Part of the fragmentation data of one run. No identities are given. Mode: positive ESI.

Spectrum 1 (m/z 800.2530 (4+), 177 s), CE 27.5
221.1384:6 239.1505:7 243.1224:3 283.1760:8 309.2795:100 310.2819:17 327.2025:5 347.9654:2 366.5812:3 371.2284:6 415.2535:6 463.2542:3 1851.1471:4 2360.0825:4

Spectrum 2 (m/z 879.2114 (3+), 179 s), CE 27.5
184.0732:4 221.1390:4 239.1495:5 243.1238:3 283.1757:6 309.2794:100 310.2830:18 327.2018:7 331.1769:3 371.2286:5 415.2559:5 459.2831:3 463.2554:6 1166.6311:3

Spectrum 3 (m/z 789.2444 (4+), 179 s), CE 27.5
221.1399:4 239.1497:6 283.1756:8 283.2625:7 309.2798:100 310.2830:14 327.2023:5 331.1757:3 371.2320:5 401.5739:3 402.8379:3 415.2505:3 463.2539:4 2427.8118:4

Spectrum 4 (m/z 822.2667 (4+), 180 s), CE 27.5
239.1489:6 266.9895:4 283.1761:7 283.2667:3 309.2797:100 309.3150:6 310.2832:22 326.9449:4 327.2024:7 342.0060:3 371.2278:6 415.2531:5 518.3224:5 2641.7834:5

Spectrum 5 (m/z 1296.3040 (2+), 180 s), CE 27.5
218.2769:12 248.9269:13 309.2805:63 369.5938:17 370.5325:14 394.3917:19 407.1881:15 459.2505:78 518.3259:100 519.3282:42 1136.9022:21 1540.4950:24 1630.8713:21 2205.3591:20

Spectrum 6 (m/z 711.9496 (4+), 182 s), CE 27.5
199.0973:5 221.1374:6 239.5895:5 281.1944:6 283.1754:7 309.2796:100 310.2839:12 556.7963:7 1614.7017:8

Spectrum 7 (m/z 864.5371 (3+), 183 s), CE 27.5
184.0740:5 195.1228:4 239.1487:4 265.2526:3 283.1754:7 287.1477:4 309.2795:100 310.2829:17 327.2017:7 371.2281:5 419.2285:4 497.3430:5 1628.8656:3 1802.7035:3

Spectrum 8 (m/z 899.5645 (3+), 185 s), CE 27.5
195.1230:2 199.0968:2 221.1388:3 239.1498:5 283.1758:6 309.2795:100 310.2826:15 327.2021:4 331.1775:2 371.2276:4 375.2038:3 415.2570:3 419.2294:2 463.2556:2

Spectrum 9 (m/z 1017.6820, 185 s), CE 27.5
86.0966:4 104.1073:25 125.0001:1 184.0739:100 198.0901:1 478.3303:4 496.3411:16 504.3478:1 522.3564:5

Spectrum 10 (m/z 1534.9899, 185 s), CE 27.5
128.2747:5 137.0169:5 146.9825:16 151.7455:6 198.0907:5 459.2502:100 485.2661:32 513.7324:6 518.3228:86 544.3380:45 560.1914:6 1436.4727:6

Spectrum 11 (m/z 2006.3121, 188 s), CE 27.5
146.9817:3 313.2755:3 459.2492:81 460.2530:27 461.2556:3 510.3579:5 511.3609:2 518.3231:100 519.3271:41 520.3290:6 1013.6561:7 1014.6519:6 1269.4792:2 1363.9470:2

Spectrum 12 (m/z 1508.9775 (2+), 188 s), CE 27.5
313.2741:1 459.2493:55 510.3579:5 518.3234:100 519.3262:1 1013.6589:13

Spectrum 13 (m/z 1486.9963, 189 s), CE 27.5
104.1073:62 184.0738:65 258.1112:1 313.2744:1 478.3306:17 496.3412:100 510.3544:2 991.6681:2

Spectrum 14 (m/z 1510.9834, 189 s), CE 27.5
104.1073:100 105.1106:10 146.9821:5 184.0746:2 198.0898:1 313.2741:2 459.2494:65 460.2527:35 461.2551:8 510.3542:3 518.3231:53 519.3262:33 520.3296:8 1014.6487:2

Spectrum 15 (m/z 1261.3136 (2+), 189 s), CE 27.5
313.2747:2 459.2494:79 460.2523:11 510.3562:4 518.3232:100 519.3268:17 1013.6569:9 1014.6613:3

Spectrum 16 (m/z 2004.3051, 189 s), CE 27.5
146.9817:2 198.0893:1 313.2746:3 459.1808:1 459.2492:74 460.2524:8 510.3557:6 518.3231:100 519.3260:15 1013.6606:10 1014.6605:3 1048.4359:1 1573.1283:1

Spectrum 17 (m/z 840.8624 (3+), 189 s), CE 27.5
175.0966:4 177.1125:15 239.1496:5 243.1233:4 283.1753:6 287.1504:3 309.2793:100 310.2828:16 327.2031:6 331.1764:3 371.2293:3 375.2030:3 419.2292:4 496.3433:4

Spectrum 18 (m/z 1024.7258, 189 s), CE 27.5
86.0966:4 89.0600:2 91.9546:1 104.1073:54 125.0003:1 133.0864:1 184.0739:100 258.1099:2 309.2781:1 478.3307:5 496.3413:21 511.3898:4 529.4011:16

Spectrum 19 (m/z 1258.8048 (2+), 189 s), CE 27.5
184.0737:35 198.0891:33 478.3291:48 510.3549:74 515.3165:85 762.9854:64 763.4749:63 926.5286:100 927.5282:29 1010.6521:32 1011.1546:28 1421.8638:64 1422.8618:45 1917.2014:28

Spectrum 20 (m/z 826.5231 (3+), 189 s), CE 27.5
177.1127:17 195.1230:4 221.1387:4 239.1496:6 243.1235:5 283.1757:6 283.2645:5 287.1501:3 307.2647:5 309.2794:100 310.2830:28 327.2027:6 371.2290:4 375.2029:4

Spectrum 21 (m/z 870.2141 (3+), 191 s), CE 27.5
195.1230:3 199.0967:3 239.1494:4 243.1234:3 283.1760:6 287.1500:4 307.2635:5 309.2795:100 310.2831:16 327.2028:5 331.1761:3 371.2298:4 375.2035:2 419.2293:3

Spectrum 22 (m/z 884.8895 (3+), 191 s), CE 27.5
195.1236:2 199.0969:2 221.1387:2 239.1499:4 265.2545:2 283.1763:6 287.1508:2 309.2795:100 310.2827:14 327.2019:4 331.1760:2 371.2293:3 419.2303:2 463.2545:3

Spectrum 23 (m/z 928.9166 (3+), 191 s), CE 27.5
221.1395:2 239.1488:3 283.1770:4 309.2796:100 310.2827:17 327.2017:4 371.2281:4 375.2042:3 415.2582:4 654.1823:3 744.2623:2 760.6518:2 1358.3160:3 2215.8147:3

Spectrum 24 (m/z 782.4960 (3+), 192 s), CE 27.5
175.0964:5 177.1129:22 199.0966:4 221.1394:4 239.1492:4 265.2535:4 283.1755:8 283.2640:10 287.1497:5 307.2642:7 309.2794:100 310.2834:26 327.2037:5 331.1773:5

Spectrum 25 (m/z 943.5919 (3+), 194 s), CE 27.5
195.1234:5 243.1223:4 283.1754:5 309.2790:100 310.2838:13 327.2025:7 333.1953:4 624.0092:4 677.0671:5 704.2128:5 1505.5303:5 1534.4899:5 1779.6753:5 2031.4794:6

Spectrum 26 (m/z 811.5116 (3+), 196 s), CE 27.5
175.0964:3 177.1126:15 195.1227:4 239.1488:5 243.1227:5 283.1760:5 283.2638:3 287.1507:3 309.2794:100 310.2822:18 327.2024:5 331.1775:4 371.2274:3 419.2309:3

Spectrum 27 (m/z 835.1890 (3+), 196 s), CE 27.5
175.0975:3 177.1125:16 239.1489:4 283.1778:6 283.2648:9 287.1529:3 309.2795:100 310.2837:19 327.2023:5 371.2290:4 375.2017:4 464.0883:3 541.0046:4 1926.5267:5

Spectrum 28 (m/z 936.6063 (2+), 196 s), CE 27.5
133.0863:53 137.0600:4 155.0701:6 175.0956:4 177.1126:18 186.9928:4 243.1221:4 309.2796:100 309.3148:5 310.2839:6 366.4827:4 415.2558:4 802.9644:4 1295.5359:5

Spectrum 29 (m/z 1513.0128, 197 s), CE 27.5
104.1072:100 106.9732:9 123.6682:9 129.7705:9 184.0744:70 496.3388:39 522.3546:27 597.5001:9 634.1108:11 719.6739:11 1175.1746:15 1343.3066:11 1343.6727:12

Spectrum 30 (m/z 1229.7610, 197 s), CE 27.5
87.0441:42 89.0600:92 91.9482:55 91.9544:100 104.1074:75 115.9780:26 133.0866:95 309.2785:74 593.3412:31

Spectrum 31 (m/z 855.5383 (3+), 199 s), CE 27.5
177.1126:14 221.1384:2 239.1494:3 243.1234:3 265.2535:2 283.1771:6 287.1495:3 309.2794:100 310.2830:19 327.2020:5 371.2283:3 375.1996:4 666.3029:2 2087.9512:2

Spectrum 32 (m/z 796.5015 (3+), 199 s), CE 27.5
175.0968:4 177.1126:15 195.1231:4 239.1490:6 243.1227:3 283.1759:6 283.2643:3 287.1492:4 309.2793:100 310.2825:13 327.2023:4 331.1750:3 375.2038:6 415.2542:3

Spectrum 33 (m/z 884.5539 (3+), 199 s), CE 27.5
283.1764:7 309.2795:100 309.3144:5 310.2836:11 371.2292:5 375.2043:4 463.2604:4 1097.2804:3 1460.5227:3 1988.4933:4 2178.3677:4 2213.1179:4 2260.8293:4 2459.4028:4

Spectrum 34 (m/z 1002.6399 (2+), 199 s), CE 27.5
155.0712:2 157.0863:3 175.0959:3 177.1121:12 181.0856:2 199.8093:3 201.4388:2 210.0971:2 301.7550:3 309.2794:100 310.2837:20 346.9172:3 537.1176:3 1197.4623:3

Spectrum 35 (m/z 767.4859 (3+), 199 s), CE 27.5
177.1129:12 195.1232:4 239.1498:5 243.1235:4 287.1508:5 309.2797:100 309.3149:5 310.2809:15 371.2316:5 372.2372:3 378.2224:3 778.9989:4 1008.0262:4 1374.0891:4

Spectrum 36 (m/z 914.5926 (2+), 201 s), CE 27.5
131.0703:6 133.0864:53 134.0893:4 137.0593:4 155.0702:5 175.0965:5 177.1125:15 221.1383:4 239.1497:3 283.1764:4 309.2795:100 310.2829:21 415.2546:3 419.2287:4

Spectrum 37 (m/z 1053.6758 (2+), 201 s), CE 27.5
146.9817:14 184.0734:19 309.2797:23 459.2524:14 473.2647:45 485.2653:100 486.2693:26 518.3259:12 523.3637:8 524.3643:11 530.4073:10 532.3403:43 544.3401:71 545.3413:24

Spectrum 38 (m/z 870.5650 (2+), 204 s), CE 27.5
131.0703:5 133.0863:65 137.0594:4 155.0704:5 175.0966:4 177.1126:19 221.1392:3 239.1495:4 283.1763:5 309.2794:100 310.2829:5 327.2028:4 331.1769:3 375.2038:4

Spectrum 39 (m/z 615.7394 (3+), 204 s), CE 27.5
133.0857:59 165.1168:13 177.1123:19 183.3586:14 216.9497:14 228.5828:13 283.2637:69 309.2803:100 599.5804:19 684.3373:22

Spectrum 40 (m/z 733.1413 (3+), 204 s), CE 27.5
155.0704:3 175.0966:3 177.1126:14 221.1390:3 239.1496:3 243.1235:2 283.1765:3 309.2794:100 310.2835:14 327.2043:3 371.2275:2 415.2567:2 503.3126:2 591.3591:2

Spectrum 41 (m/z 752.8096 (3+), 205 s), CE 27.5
177.1123:31 179.5122:8 254.2943:7 283.1773:10 309.2795:100 310.2836:30 375.2021:10 413.5310:9 421.0297:8 817.5894:9 871.0247:9 986.5858:10 1298.7275:10

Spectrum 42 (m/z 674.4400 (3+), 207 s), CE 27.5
155.0708:2 175.0969:3 177.1127:14 184.0734:4 221.1390:3 239.1503:2 283.1766:3 283.2639:3 287.1498:2 309.2796:100 310.2834:18 327.2017:3 371.2290:3 419.2298:2

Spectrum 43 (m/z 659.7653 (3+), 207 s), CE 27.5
155.0704:4 175.0973:3 177.1126:14 221.1390:4 239.1495:4 283.1763:5 283.2657:7 309.2796:100 310.2829:21 327.2024:4 459.2786:2 463.2600:3 507.2816:3 804.9152:2

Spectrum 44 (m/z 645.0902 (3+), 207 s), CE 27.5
133.0865:44 155.0699:5 177.1120:12 195.1226:3 242.5220:3 283.2639:13 309.2795:100 310.2831:27 327.2002:7 375.2050:4 404.0031:4 423.7956:4 930.1550:4

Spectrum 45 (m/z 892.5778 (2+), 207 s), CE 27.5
131.0709:4 133.0863:37 137.0601:3 155.0706:3 175.0965:3 177.1126:12 199.0965:3 239.1489:3 283.1759:4 309.2795:100 310.2830:4 327.2025:3 331.1763:2 375.2027:3

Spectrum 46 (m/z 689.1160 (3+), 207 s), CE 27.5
155.0703:3 175.0966:3 177.1127:16 221.1392:4 239.1495:4 265.2525:2 283.1754:4 287.1491:2 309.2795:100 310.2827:19 327.2038:3 371.2294:2 415.2563:3 459.2814:3

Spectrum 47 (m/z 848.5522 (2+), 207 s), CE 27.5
131.0700:5 133.0863:56 137.0596:4 155.0702:5 175.0967:4 177.1126:18 221.1386:4 239.1496:4 283.1755:6 309.2795:100 310.2834:4 331.1765:3 371.2291:3 419.2303:3

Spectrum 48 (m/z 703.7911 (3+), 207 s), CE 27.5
155.0712:3 175.0969:2 177.1127:13 221.1394:3 239.1506:3 265.2548:2 283.1769:3 309.2795:100 310.2831:19 327.2030:2 371.2301:3 415.2566:2 459.2845:2 547.3384:2

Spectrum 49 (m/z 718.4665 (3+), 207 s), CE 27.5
155.0701:2 157.0860:2 175.0967:3 177.1128:15 221.1387:3 239.1497:3 283.1757:3 309.2795:100 310.2826:18 327.2028:3 371.2296:3 415.2559:2 419.2300:2 551.3058:2

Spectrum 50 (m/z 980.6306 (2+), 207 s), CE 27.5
177.1125:9 309.2796:100 310.2838:4 353.3040:2 419.2265:2 478.9626:2 533.5231:2 736.1067:2 810.7780:2 1486.2258:3 1552.8514:2 1574.6462:3 1863.5723:3 1890.1536:2

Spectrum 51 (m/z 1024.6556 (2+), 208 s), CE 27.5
142.6848:3 177.1119:8 184.0737:9 247.3501:4 265.8079:4 309.2796:100 485.2687:11 486.2696:8 496.3428:8 529.4038:8 569.0513:6 1258.9769:7 1807.8510:7

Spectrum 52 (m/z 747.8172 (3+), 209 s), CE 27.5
155.0703:4 177.1129:17 195.1227:4 212.3316:3 283.1766:5 283.2634:17 309.2794:100 310.2836:12 311.2919:3 327.2032:6 371.2258:4 511.1487:4 1128.9216:4 1193.6316:4

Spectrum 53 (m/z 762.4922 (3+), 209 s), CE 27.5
177.1120:19 181.7932:4 221.1402:6 221.3718:4 307.4160:5 309.2798:100 310.2827:21 403.7415:5 604.0100:6 1854.2993:9 2011.4744:8

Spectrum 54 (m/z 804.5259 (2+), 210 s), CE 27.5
111.0444:6 131.0708:6 133.0863:79 137.0594:5 155.0704:6 175.0970:6 177.1127:25 239.1492:6 243.1230:5 283.1768:5 309.2794:100 310.2811:6 327.2021:5 331.1764:6

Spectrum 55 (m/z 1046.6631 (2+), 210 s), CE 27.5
172.1476:7 189.2285:8 309.2800:100 345.6209:10 459.2533:12 502.9679:11 551.3860:15 1319.5502:15

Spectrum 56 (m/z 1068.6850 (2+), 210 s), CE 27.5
159.0557:12 172.0668:12 245.3839:14 309.2791:100 357.1017:17 366.9932:16 393.9416:19 967.8705:22 1403.6740:23 2082.9021:28

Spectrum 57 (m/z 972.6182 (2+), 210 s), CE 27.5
155.5645:11 242.5207:13 253.2404:13 309.2798:100 310.2818:28 318.9194:13 342.6999:14 397.1340:13 569.5564:18 845.2299:16

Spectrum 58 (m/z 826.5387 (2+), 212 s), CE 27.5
131.0707:4 133.0863:41 137.0600:3 155.0707:3 175.0970:3 177.1128:13 239.1502:3 283.1751:3 309.2795:100 310.2823:6 327.2025:3 331.1763:3 375.2013:3 419.2274:4

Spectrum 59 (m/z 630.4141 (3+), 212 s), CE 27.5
131.0708:4 133.0862:44 155.0578:5 155.0702:4 177.1123:15 221.1379:5 243.7440:4 309.2798:100 310.2842:13 403.1035:5 405.4971:6 471.5277:6 917.8781:7 1639.2271:8

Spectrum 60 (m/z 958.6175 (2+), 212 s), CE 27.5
133.0863:29 134.0895:2 137.0594:2 155.0703:3 175.0967:3 177.1127:11 221.1382:2 239.1498:2 309.2795:100 310.2828:16 371.2317:2 446.7012:2 969.4719:2 1458.3350:2

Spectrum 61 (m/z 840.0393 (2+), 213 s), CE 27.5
131.0704:5 133.0863:45 134.0898:3 137.0596:4 155.0701:4 177.1128:20 243.1230:4 283.1777:4 287.1518:4 309.2794:100 310.2823:22 327.2024:3 415.2554:3 537.6416:2

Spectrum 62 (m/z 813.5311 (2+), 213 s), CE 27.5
133.0865:25 151.0645:3 153.3370:3 177.1125:6 184.0742:3 203.5479:3 211.5193:3 228.9925:3 229.6842:4 283.2638:100 283.2935:7 291.4677:3 1140.6216:6 1456.3367:6

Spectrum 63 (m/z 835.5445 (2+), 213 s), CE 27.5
122.9243:3 131.0696:4 133.0862:32 177.1125:9 219.1222:5 231.2084:4 283.2323:5 283.2641:100 283.2935:8 309.2790:10 331.1774:6 375.2034:7

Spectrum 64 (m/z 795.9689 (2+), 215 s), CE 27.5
111.0438:6 131.0706:4 133.0863:53 137.0597:4 155.0702:6 177.1125:13 239.1499:4 243.1241:4 283.1748:6 287.1490:4 309.2796:100 310.2831:4 331.1741:3 419.2284:3

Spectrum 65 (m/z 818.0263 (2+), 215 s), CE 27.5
113.0595:3 131.0703:3 133.0864:45 137.0599:5 155.0704:4 175.0964:4 177.1126:14 239.1496:4 283.1765:3 309.2795:100 310.2841:6 375.2046:4 463.2574:3 488.5077:3

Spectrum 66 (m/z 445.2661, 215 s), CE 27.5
57.1483:5 68.6323:5 72.5455:5 91.9502:20 91.9551:5 110.6116:5 445.2705:100

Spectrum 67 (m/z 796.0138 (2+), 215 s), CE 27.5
111.0439:5 131.0702:6 133.0864:53 137.0598:3 155.0703:6 177.1128:18 239.1502:4 243.1226:4 283.1749:3 309.2796:100 310.2842:7 327.2033:5 331.1763:6 1375.0327:3

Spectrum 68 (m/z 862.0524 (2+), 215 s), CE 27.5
131.0703:5 133.0862:40 151.0966:3 175.0964:3 177.1122:12 305.7951:3 309.2793:100 310.2835:24 415.8188:3 419.2214:3 478.6880:3 870.8792:4 1255.1959:5 1472.2733:4

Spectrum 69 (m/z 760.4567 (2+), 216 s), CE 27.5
111.0442:9 113.0600:4 131.0706:7 133.0863:70 137.0601:6 155.0707:5 177.1126:22 195.1230:4 199.0972:4 239.1497:5 243.1233:5 309.2794:100 327.2007:5 331.1767:5

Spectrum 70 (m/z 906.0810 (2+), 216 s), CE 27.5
133.0862:33 155.0716:5 177.1125:11 223.9221:6 309.2797:100 309.3578:6 522.2288:7 552.5992:7 955.5291:8 1034.7909:8 1051.7861:7 1265.3541:9 1447.9640:8 1646.9989:8

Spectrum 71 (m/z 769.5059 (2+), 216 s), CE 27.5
133.0865:26 135.4741:7 147.5828:7 190.9687:6 283.2643:100 361.8059:7 374.0067:7 375.1069:8 424.9140:6

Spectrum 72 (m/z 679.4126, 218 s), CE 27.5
57.0740:8 60.0308:11 89.0600:13 91.9508:39 141.1485:10 309.2804:11 327.9053:12 346.9167:10 438.8170:13 472.7613:10 512.4180:12 594.1509:11 619.1880:16 679.4117:100

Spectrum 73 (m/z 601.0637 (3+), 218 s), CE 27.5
133.0858:47 177.2904:21 193.0636:18 280.7256:23 309.2804:100 328.5363:28 474.2659:34 533.3492:31 670.9955:30 750.2998:35 984.9253:34

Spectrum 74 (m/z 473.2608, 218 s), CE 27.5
91.9480:8 91.9533:12 146.9821:37 327.2894:27 473.2650:100

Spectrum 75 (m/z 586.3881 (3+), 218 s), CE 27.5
204.7964:37 206.1284:42 259.0799:42 309.2784:54 340.0250:59 380.7456:51 439.0497:63 459.2499:100 518.3273:75 527.2534:70 856.5803:67 1344.5835:77 1697.8601:72

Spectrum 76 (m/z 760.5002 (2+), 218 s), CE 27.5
111.0445:4 113.0601:3 131.0706:4 133.0863:57 137.0603:4 155.0709:5 177.1125:14 239.1498:5 243.1238:3 283.1758:3 287.1495:4 309.2795:100 310.2809:5 375.2030:3

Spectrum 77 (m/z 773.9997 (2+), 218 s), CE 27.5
113.0598:3 131.0707:4 133.0863:48 137.0600:4 155.0707:5 177.1128:12 199.0972:4 287.1517:7 309.2798:100 310.2842:5 331.1750:4 371.2299:3 970.9155:4 1306.4341:3

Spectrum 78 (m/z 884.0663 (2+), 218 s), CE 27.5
133.0864:30 137.0600:4 177.1118:5 200.9952:5 202.3205:4 268.2495:5 309.2801:100 327.8911:6 347.8070:6 376.5964:6 799.9872:8 898.8542:9 1740.9196:9

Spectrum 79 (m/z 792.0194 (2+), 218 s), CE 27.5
133.0855:30 283.2638:100 284.2676:14 285.3125:8 309.2794:12 310.3513:8 331.1745:11 357.3187:8 418.4847:8 434.4290:10 577.2382:10 779.1751:11 874.1603:12 1151.6304:10

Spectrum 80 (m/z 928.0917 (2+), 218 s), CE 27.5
133.0862:40 141.0420:13 146.9458:14 188.0738:16 309.2781:100 367.8778:31 393.1558:20 405.5554:19 474.5085:25 487.2422:27 1275.9711:26

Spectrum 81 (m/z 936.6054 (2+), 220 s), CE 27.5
131.0710:3 133.0862:28 162.7478:3 166.4134:3 175.0981:3 177.1122:10 179.9764:3 187.2221:3 190.7457:3 203.4192:3 260.3046:3 309.2794:100 310.2820:19 1042.4580:5

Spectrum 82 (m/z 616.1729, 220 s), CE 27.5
61.9066:1 89.0599:2 91.9522:2 97.0889:1 203.0091:1 309.2804:1 557.1652:28 616.1785:100

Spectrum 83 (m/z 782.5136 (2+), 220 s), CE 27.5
111.0438:2 131.0699:3 133.0863:31 137.0598:3 155.0703:3 177.1125:9 239.1495:3 243.1230:3 283.1760:3 287.1497:3 309.2794:100 310.2828:3 331.1758:3 375.2029:4

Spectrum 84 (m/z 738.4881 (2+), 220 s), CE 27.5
111.0446:5 113.0602:4 121.1019:4 131.0706:5 133.0863:54 137.0600:4 155.0707:6 177.1124:15 195.1233:4 199.0969:4 287.1507:5 309.2795:100 310.2828:5 375.2014:4

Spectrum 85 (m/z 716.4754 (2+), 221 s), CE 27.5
98.6743:4 111.0446:5 113.0600:4 133.0863:57 136.4241:4 137.0604:5 177.1125:17 184.0734:10 243.1231:8 283.1737:5 287.1499:6 309.2794:100 331.1754:5 433.4662:4

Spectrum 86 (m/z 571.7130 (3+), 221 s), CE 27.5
152.6597:15 155.7533:21 198.5015:20 240.9106:19 293.1458:21 511.2854:34 512.2864:100 583.9497:25 854.5783:31 1682.7391:35

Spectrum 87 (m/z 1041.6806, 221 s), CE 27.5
91.9524:43 104.1072:100 172.8098:13 252.2454:14 425.4633:13 460.9925:14 473.2646:65 532.3397:35

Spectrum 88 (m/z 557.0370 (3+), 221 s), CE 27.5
155.3523:42 184.0730:61 195.1227:59 215.5055:48 337.2346:100 375.6065:64 1643.7668:85

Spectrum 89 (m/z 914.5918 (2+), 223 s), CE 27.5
133.0863:32 177.1123:9 261.4575:4 309.2796:100 310.2817:5 311.2957:11 426.4471:4 464.8553:5 519.4703:5 684.6266:5 992.6421:6 1099.7050:6 1155.8347:6 1508.5796:6

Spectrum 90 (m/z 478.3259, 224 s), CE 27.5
86.0967:59 91.9527:91 163.0162:24 177.1525:15 286.8444:21 419.2574:25 453.7913:17 473.3983:17 478.3319:100

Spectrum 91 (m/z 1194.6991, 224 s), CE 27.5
89.0603:100 91.9506:83 104.1077:34 133.0865:68 315.0915:45

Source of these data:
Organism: Mus musculus
Instrument: Thermo Q Exactive Orbitrap
Treatment: dimethyl fumarate
Material: blood plasma
Medium: control diet
Run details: chromatography: Reversed phase; Thermo Acclaim C30 (150 x 2.1mm,3um); sample source: Plasma; diet: ctrl
Data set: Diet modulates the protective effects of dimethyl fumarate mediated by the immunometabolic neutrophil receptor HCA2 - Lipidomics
